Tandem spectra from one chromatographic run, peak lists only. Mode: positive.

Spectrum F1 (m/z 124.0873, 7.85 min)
strong (>30%): 124.0869
medium (5-30%): 123.0812 123.9626 124.0386

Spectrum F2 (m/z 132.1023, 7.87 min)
strong (>30%): 132.1019
medium (5-30%): 86.0954

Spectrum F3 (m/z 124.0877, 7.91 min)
strong (>30%): 124.0872
medium (5-30%): 97.0699

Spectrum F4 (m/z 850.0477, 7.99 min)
strong (>30%): 807.9641 808.0071 809.0115 850.0460
medium (5-30%): 227.9056 299.9305 349.9815 384.8454 409.9452 494.7246 523.9471 675.9723 807.8994 847.4916

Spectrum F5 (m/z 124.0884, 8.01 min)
strong (>30%): 124.0885
weak (<5%): 108.0556

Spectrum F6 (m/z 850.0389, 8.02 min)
strong (>30%): 808.0026 850.0461
medium (5-30%): 191.8991 228.9059 235.9635 269.9366 331.8312 411.8755 431.9525 465.2002 469.9523 563.7050 807.9576 809.0071

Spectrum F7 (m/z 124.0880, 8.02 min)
strong (>30%): 124.0870
medium (5-30%): 123.0674 124.0379

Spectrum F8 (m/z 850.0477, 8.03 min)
strong (>30%): 807.9930
medium (5-30%): 96.9202 319.9316 340.9166 359.9345 451.9347 523.9452 563.9511 676.0012 676.9548 700.7725 749.2014 809.0400 809.0873

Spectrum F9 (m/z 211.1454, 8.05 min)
strong (>30%): 95.0867 183.1437 185.0540

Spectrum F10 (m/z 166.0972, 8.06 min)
strong (>30%): 123.8584 124.0902

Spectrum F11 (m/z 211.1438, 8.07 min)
strong (>30%): 211.1434
medium (5-30%): 211.0785 211.0995
weak (<5%): 211.5905

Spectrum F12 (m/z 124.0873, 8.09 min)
strong (>30%): 124.0885
weak (<5%): 105.9540

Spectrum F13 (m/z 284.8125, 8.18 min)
strong (>30%): 101.0565 104.0649 159.1357 169.0899 238.8864 259.1308 283.0625 284.8140

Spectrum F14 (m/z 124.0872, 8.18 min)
strong (>30%): 124.0895
medium (5-30%): 123.9723 124.0526

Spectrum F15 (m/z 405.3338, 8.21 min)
strong (>30%): 405.3350
weak (<5%): 125.0542 177.1728 201.0642 226.0381 232.0710 296.2638 340.1054 349.1915 403.2931

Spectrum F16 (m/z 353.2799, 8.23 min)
strong (>30%): 353.2763
medium (5-30%): 331.3050
weak (<5%): 193.0806 222.0572 266.1408 291.2342 293.0733 312.0673 336.2126 351.1861 351.2148

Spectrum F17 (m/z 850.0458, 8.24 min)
strong (>30%): 808.0061
medium (5-30%): 190.9066 323.1078 367.1808 411.9409 429.9648 515.9501 563.9163 675.9771 789.9827 807.8560 808.9904 809.0411 846.6159

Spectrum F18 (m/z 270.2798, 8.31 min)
strong (>30%): 113.1297 124.0890 125.0942 207.1092 251.1931 251.2132

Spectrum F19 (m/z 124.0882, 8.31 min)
strong (>30%): 124.0859
medium (5-30%): 123.0743 124.0595

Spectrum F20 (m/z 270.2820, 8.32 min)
strong (>30%): 270.2819
medium (5-30%): 136.1420 231.1321 244.1418 257.1582

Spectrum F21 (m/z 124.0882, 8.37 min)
strong (>30%): 124.0879
medium (5-30%): 105.9299

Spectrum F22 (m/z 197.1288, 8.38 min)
strong (>30%): 197.1310
medium (5-30%): 80.9499 91.0549 98.0130 169.1144

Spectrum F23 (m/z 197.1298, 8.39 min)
strong (>30%): 197.1320
medium (5-30%): 82.9479 151.0634

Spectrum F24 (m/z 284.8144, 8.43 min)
strong (>30%): 115.0744 238.8607 239.8757 266.2671 284.8136
medium (5-30%): 80.9506

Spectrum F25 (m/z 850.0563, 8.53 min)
strong (>30%): 808.0005 850.0485
medium (5-30%): 190.9070 220.9640 242.8524 250.9159 268.0160 523.9556 563.9649 583.9692 655.9746 675.9761 676.0117 809.0015

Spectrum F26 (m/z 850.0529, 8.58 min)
strong (>30%): 460.9895 807.8929 808.0017 808.9805 850.0457
medium (5-30%): 124.0866 162.9046 299.9301 364.2256 388.9994 500.9969 543.9461 655.9675 675.9891

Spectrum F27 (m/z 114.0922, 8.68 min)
strong (>30%): 114.0921
medium (5-30%): 114.0205 114.0556 114.0690

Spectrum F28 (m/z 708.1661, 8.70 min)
strong (>30%): 708.1730
medium (5-30%): 117.0918 166.0501 190.8925 209.0245 223.0625 233.1792 243.9320 284.8204 286.0307 347.2082 359.0576 382.3219 432.0581

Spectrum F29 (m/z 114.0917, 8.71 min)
strong (>30%): 114.0928
medium (5-30%): 114.0316 114.0562

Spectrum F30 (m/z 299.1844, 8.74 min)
strong (>30%): 257.2468 299.1831
medium (5-30%): 197.1219 210.0733 239.2515 241.0472 259.0096 283.1651 297.1677

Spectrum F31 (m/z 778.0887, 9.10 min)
strong (>30%): 299.0636 355.0696 371.1034 445.1211 446.1163 693.9821
medium (5-30%): 167.0553 285.0187 356.0718 359.0090 372.1030 429.0869 607.3777 663.4432

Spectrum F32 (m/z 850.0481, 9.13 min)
strong (>30%): 807.9080 808.0101 809.0054
medium (5-30%): 191.1208 318.9423 368.9948 433.0168 471.9310 478.9772 675.9865 685.4316 686.4500 694.9556 808.7617

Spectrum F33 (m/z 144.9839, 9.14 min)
strong (>30%): 121.9697 144.9850
medium (5-30%): 121.9439 122.9656 123.9618

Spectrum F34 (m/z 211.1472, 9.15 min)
strong (>30%): 211.1450
medium (5-30%): 154.0782 169.0647 183.1444 193.1981

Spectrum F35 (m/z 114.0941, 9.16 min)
strong (>30%): 114.0926
weak (<5%): 92.0830

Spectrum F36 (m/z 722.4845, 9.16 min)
strong (>30%): 383.1459 551.3364 663.4577 664.4655
medium (5-30%): 327.0838 439.2009 440.2111 495.2571 552.3294 607.3950 608.3880 664.4333 665.4351 685.4498

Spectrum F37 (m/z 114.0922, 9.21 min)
strong (>30%): 114.0927
medium (5-30%): 114.0605

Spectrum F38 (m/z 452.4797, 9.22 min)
strong (>30%): 452.4747
medium (5-30%): 109.1040 269.2565 325.1629 363.1416 435.0982
weak (<5%): 229.0954

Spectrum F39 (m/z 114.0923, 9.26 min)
strong (>30%): 114.0937
medium (5-30%): 114.0597

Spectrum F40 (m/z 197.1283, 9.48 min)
strong (>30%): 197.1305
medium (5-30%): 156.1043

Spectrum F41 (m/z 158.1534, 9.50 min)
strong (>30%): 158.1517
medium (5-30%): 102.0793

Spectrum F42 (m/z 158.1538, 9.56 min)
strong (>30%): 158.1574
medium (5-30%): 99.0817 117.9608

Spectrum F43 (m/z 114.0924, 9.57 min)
strong (>30%): 114.0954
medium (5-30%): 114.0288

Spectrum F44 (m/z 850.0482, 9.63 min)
strong (>30%): 355.0569 808.0018 808.9985 850.0552
medium (5-30%): 227.9247 266.9191 297.9295 299.0763 299.9291 359.9500 371.0951 429.0889 675.9837 815.2200

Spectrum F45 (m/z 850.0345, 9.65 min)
strong (>30%): 808.0039
medium (5-30%): 232.9184 285.0127 319.9381 340.9221 356.0629 359.9474 418.9224 655.9582 807.2613 807.8801 808.9549 809.0108 850.0323

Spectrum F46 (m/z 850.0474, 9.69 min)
strong (>30%): 808.0038 850.0451
medium (5-30%): 117.0906 175.9966 281.0555 320.9700 371.1012 583.9855 608.3948 645.6689 675.6982 807.9208 809.0065 809.9708

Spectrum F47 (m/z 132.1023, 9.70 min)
strong (>30%): 132.1041
medium (5-30%): 87.1012 110.9580 116.0618 118.9692 121.9672

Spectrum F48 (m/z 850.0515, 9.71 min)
strong (>30%): 807.9974 808.9957 850.0605
medium (5-30%): 87.0459 175.9941 192.0742 299.0587 317.0828 338.9438 431.9631 675.9095 675.9846 696.0021 809.9283

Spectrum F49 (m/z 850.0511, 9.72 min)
strong (>30%): 807.9888
medium (5-30%): 145.0861 212.9213 245.9446 246.9237 327.3392 328.2860 371.0966 451.9585 480.9995 531.1722 655.9594 805.0708 809.0273

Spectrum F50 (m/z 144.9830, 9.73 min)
strong (>30%): 121.9490 121.9685 144.9860
medium (5-30%): 133.9711
weak (<5%): 103.9545 120.0031

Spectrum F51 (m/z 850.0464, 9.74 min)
strong (>30%): 808.0031
medium (5-30%): 232.9174 246.9180 283.2792 331.9497 355.0711 371.0976 429.0839 481.1459 764.9548 809.0073 809.9977 831.7835 850.0487

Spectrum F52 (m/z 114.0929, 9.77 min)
strong (>30%): 114.0929
medium (5-30%): 102.5664

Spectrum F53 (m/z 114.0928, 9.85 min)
strong (>30%): 114.0890
weak (<5%): 113.2789

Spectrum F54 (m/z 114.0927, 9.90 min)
strong (>30%): 114.0898
medium (5-30%): 96.0823

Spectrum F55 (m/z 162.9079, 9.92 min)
strong (>30%): 162.1056 162.9082 163.1000
medium (5-30%): 162.0647

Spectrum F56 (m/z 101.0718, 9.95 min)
strong (>30%): 101.0724
weak (<5%): 101.1108

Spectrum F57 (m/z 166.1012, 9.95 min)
strong (>30%): 124.0841 166.1019
medium (5-30%): 84.9604 120.0827 125.9886 142.9675 144.0059 162.0073

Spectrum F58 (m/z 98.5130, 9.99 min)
strong (>30%): 87.0004 88.0061 90.9472 97.0076

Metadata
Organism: Staphylococcus epidermidis
MS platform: maXis
This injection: medium: Tryptic Soy Broth; extract: methanol; material: bacterial culture supernatant extract; setting: healthy human skin isolate
Project: Staphylococcus healthy skin isolates
